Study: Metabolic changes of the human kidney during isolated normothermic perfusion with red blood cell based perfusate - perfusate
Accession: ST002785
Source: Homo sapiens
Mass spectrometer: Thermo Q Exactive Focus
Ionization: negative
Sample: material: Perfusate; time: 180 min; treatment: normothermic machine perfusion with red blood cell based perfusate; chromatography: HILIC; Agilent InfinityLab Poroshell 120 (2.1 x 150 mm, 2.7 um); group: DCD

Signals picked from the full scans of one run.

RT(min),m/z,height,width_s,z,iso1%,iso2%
0.31,248.973,7.1e7,1,1,2,-
0.31,161.913,1.7e7,1,-,-,-
0.31,162.914,1.8e6,1,1,11,-
0.31,121.029,1.7e6,1,1,5,-
0.31,115.921,1.6e6,1,-,-,-
0.31,185.061,1.5e6,1,1,15,-
0.31,213.056,1.3e6,1,1,13,20
0.31,305.082,1.0e6,1,1,20,-
0.31,185.925,9.1e5,1,-,-,-
0.31,139.932,7.8e5,1,-,-,-
0.31,99.926,7.6e5,1,-,-,-
0.31,165.935,7.5e5,1,-,-,-
0.31,159.919,7.1e5,1,-,-,-
0.31,151.040,6.2e5,1,1,7,-
0.31,259.819,5.2e5,1,-,-,-
0.31,229.051,5.1e5,1,-,-,-
0.31,561.688,4.6e5,1,1,43,24
0.31,362.744,4.3e5,1,1,22,28
0.31,203.904,4.0e5,2,-,-,-
0.31,360.743,3.7e5,1,-,-,-
0.31,163.912,3.6e5,2,-,-,-
0.31,348.898,3.2e5,1,-,-,-
0.31,138.020,3.1e5,1,-,-,-
0.31,462.669,2.9e5,1,1,32,41
0.31,116.928,2.5e8,1,-,-,-
0.31,216.854,4.5e7,1,-,-,-
0.31,117.928,3.0e7,1,1,7,1
0.31,316.779,1.9e7,2,1,34,9
0.31,134.895,1.8e7,7,-,-,-
0.31,114.934,1.2e7,1,-,-,-
0.31,217.854,1.0e7,1,1,4,2
0.31,234.820,8.4e6,3,-,-,-
0.31,118.927,7.6e6,1,1,3,-
0.31,416.704,7.2e6,2,1,41,16
0.31,136.892,5.4e6,7,-,-,-
0.31,214.859,4.2e6,2,-,-,-
0.31,314.784,2.8e6,2,1,24,-
0.31,236.817,2.8e6,3,-,-,-
0.31,399.702,2.6e6,2,-,-,-
0.31,162.893,2.5e6,2,-,-,-
0.31,218.852,2.4e6,2,1,6,-
0.31,158.939,2.2e6,6,-,-,-
0.31,135.895,2.0e6,7,-,-,-
0.31,160.893,1.8e6,2,-,-,-
0.31,516.630,1.7e6,2,-,-,-
0.31,235.820,1.7e6,3,-,-,-
0.31,156.895,1.5e6,2,-,-,-
0.31,159.894,1.5e6,2,-,-,-
0.31,414.710,1.4e6,2,1,32,-
0.31,400.702,1.3e6,2,1,39,8
0.31,517.630,9.8e5,2,1,52,12
0.31,158.893,9.3e5,1,-,-,-
0.31,499.627,9.2e5,2,-,-,-
0.31,132.900,9.0e5,7,-,-,-
0.31,164.895,8.7e5,2,-,-,-
0.31,107.923,8.7e5,1,-,-,-
0.31,199.851,8.2e5,2,-,-,-
0.31,204.904,8.1e5,2,-,-,-
0.31,262.819,7.7e5,1,-,-,-
0.31,232.825,7.5e5,3,-,-,-
0.31,201.904,6.7e5,2,-,-,-
0.31,202.903,6.2e5,2,-,-,-
0.31,260.861,6.0e5,1,-,-,-
0.31,500.627,5.7e5,1,1,42,14
0.31,198.905,5.7e5,2,-,-,-
0.31,237.817,5.4e5,3,-,-,-
0.31,260.818,5.0e5,1,-,-,-
0.31,137.892,5.0e5,6,-,-,-
0.31,397.707,5.0e5,2,1,38,-
0.31,699.476,5.0e5,1,1,70,40
0.31,256.846,5.0e5,6,1,26,-
0.31,215.859,4.9e5,1,-,-,-
0.31,404.014,4.6e5,8,-,-,-
0.31,256.820,3.9e5,1,-,-,-
0.31,123.902,3.8e5,3,-,-,-
0.31,206.906,3.8e5,2,-,-,-
0.31,514.635,3.7e5,2,1,46,-
0.31,200.904,3.5e5,2,-,-,-
0.31,249.970,3.2e5,1,-,-,-
0.31,299.776,3.1e5,2,1,31,-
0.31,599.552,3.0e5,1,1,60,39
0.31,261.819,3.0e5,1,-,-,-
0.31,258.818,2.9e5,1,-,-,-
0.32,73.029,1.3e6,92,-,-,-
0.32,183.934,3.8e5,12,-,-,-
0.32,149.108,6.0e5,17,1,13,-
0.33,212.075,7.0e6,73,1,10,4
0.33,159.939,5.3e5,10,-,-,-
0.33,186.104,2.5e6,72,-,-,-
0.33,147.093,1.2e6,71,1,9,-
0.33,200.119,7.1e5,72,1,13,-
0.33,394.756,4.0e5,5,1,42,-
0.33,214.135,3.9e5,72,-,-,-
0.33,206.942,3.3e5,71,-,-,-
0.34,82.030,2.1e6,72,-,-,-
0.34,115.007,1.3e6,71,-,-,-
0.34,182.093,9.6e5,70,-,-,-
0.36,160.935,1.4e6,11,-,-,-
0.37,294.831,2.2e6,10,1,24,8
0.39,166.054,4.2e5,10,-,-,-
0.56,94.981,1.5e6,76,-,-,-
0.57,166.054,4.3e5,7,-,-,-
1.04,239.067,1.0e6,4,1,10,2
1.07,259.028,4.8e5,3,1,10,4
1.09,293.179,1.1e6,4,1,13,4
1.09,230.997,4.7e6,4,1,8,4
1.11,309.174,3.0e5,4,1,14,-
1.12,265.148,4.6e6,4,1,12,4
1.13,339.200,1.0e6,4,1,19,3
1.14,325.184,2.1e6,4,1,18,3
1.15,311.169,1.8e6,4,1,16,3
1.15,187.007,8.3e5,3,1,7,3
1.16,297.153,5.0e5,4,1,16,4
1.21,155.874,3.1e5,6,-,-,-
1.31,241.102,5.7e6,4,1,11,4
1.31,112.986,4.7e5,79,-,-,-
1.33,285.207,4.3e5,4,1,20,-
1.33,255.117,4.3e5,3,1,12,-
1.36,230.997,2.4e6,14,1,8,4
1.37,224.062,1.6e6,7,2,20,-
1.39,117.004,4.5e5,71,-,-,-
1.41,187.007,5.2e5,11,-,-,-
1.42,225.062,3.0e6,7,-,-,-
1.42,327.233,7.2e5,5,1,22,-
1.42,205.160,4.3e5,15,1,15,-
1.44,167.038,9.0e5,8,-,-,-
1.44,445.085,3.0e5,17,1,38,21
1.45,313.078,8.5e6,7,1,19,13
1.45,240.059,2.4e6,13,1,10,2
1.45,371.066,9.0e5,6,-,-,-
1.45,431.087,3.5e5,9,1,37,-
1.45,91.022,3.3e5,9,-,-,-
1.45,242.105,5.9e5,5,-,-,-
1.45,298.046,3.8e5,6,-,-,-
1.45,299.043,2.9e5,6,-,-,-
1.46,239.060,1.9e7,8,-,-,-
1.46,194.906,2.8e6,65,-,-,-
1.46,241.057,1.9e6,8,1,3,-
1.46,109.041,5.5e5,72,-,-,-
1.46,315.058,5.1e5,4,1,23,-
1.46,359.047,3.5e5,5,1,20,16
1.46,301.217,3.3e5,4,1,22,-
1.46,389.076,3.3e5,5,1,36,-
1.46,123.056,3.1e5,72,-,-,-
1.46,387.097,2.9e5,5,-,-,-
1.47,281.248,8.6e7,4,1,20,-
1.47,283.264,5.2e7,3,1,20,2
1.47,279.233,1.7e7,4,1,18,-
1.47,165.041,1.4e7,8,1,4,-
1.47,223.028,6.0e6,6,-,-,-
1.47,303.233,3.0e6,5,1,21,-
1.47,297.047,2.2e6,6,-,-,-
1.47,166.040,1.3e6,8,-,-,-
1.47,373.045,1.3e6,5,1,29,18
1.47,309.280,1.2e6,5,1,23,-
1.47,377.236,8.8e5,4,1,21,-
1.47,163.088,7.7e5,72,-,-,-
1.47,224.027,7.7e5,6,-,-,-
1.47,305.248,6.1e5,5,1,20,-
1.47,447.064,5.7e5,5,1,39,25
1.47,341.269,5.6e5,3,1,28,57
1.47,267.233,5.6e5,4,1,18,-
1.47,225.025,5.5e5,6,-,-,-
1.47,138.013,5.4e5,72,-,-,-
1.47,379.252,5.4e5,3,1,18,-
1.47,343.285,5.1e5,3,1,28,38
1.47,307.264,4.9e5,5,1,25,-
1.47,195.906,4.3e5,65,-,-,-
1.47,311.295,3.9e5,5,1,23,-
1.47,327.254,3.7e5,5,-,-,-
1.47,299.080,3.6e5,5,-,-,-
1.47,447.297,3.2e5,3,1,31,-
1.47,295.264,3.1e5,4,1,30,-
1.47,269.249,1.6e6,3,1,19,-
1.47,149.009,9.0e5,8,-,-,-
1.47,351.220,6.9e5,2,1,18,-
1.47,349.074,3.3e5,7,-,-,-
1.48,255.233,8.5e7,3,1,18,1
1.48,253.217,5.6e6,3,1,15,-
1.48,315.254,1.2e6,2,1,18,21
1.48,241.039,1.0e6,5,-,-,-
1.48,149.072,7.6e5,33,1,11,-
1.48,277.217,6.9e5,3,1,19,-
1.48,243.899,5.6e5,2,-,-,-
1.48,300.025,4.4e5,4,-,-,-
1.48,301.023,3.5e5,4,-,-,-
1.48,537.489,3.2e5,2,1,43,-
1.49,171.139,4.4e6,7,1,10,-
1.49,277.144,3.7e6,2,1,15,-
1.49,299.026,2.9e6,4,-,-,-
1.49,227.202,2.8e6,2,1,14,-
1.49,225.008,2.3e6,4,-,-,-
1.49,241.217,1.1e6,2,1,14,-
1.49,313.386,7.8e5,2,-,-,-
1.49,510.611,5.9e5,1,1,27,-
1.49,350.359,5.4e5,2,-,-,-
1.49,301.006,3.7e5,3,-,-,-
1.49,317.054,3.2e5,3,-,-,-
1.49,337.236,3.1e5,3,-,-,-
1.49,420.419,3.0e5,1,-,-,-
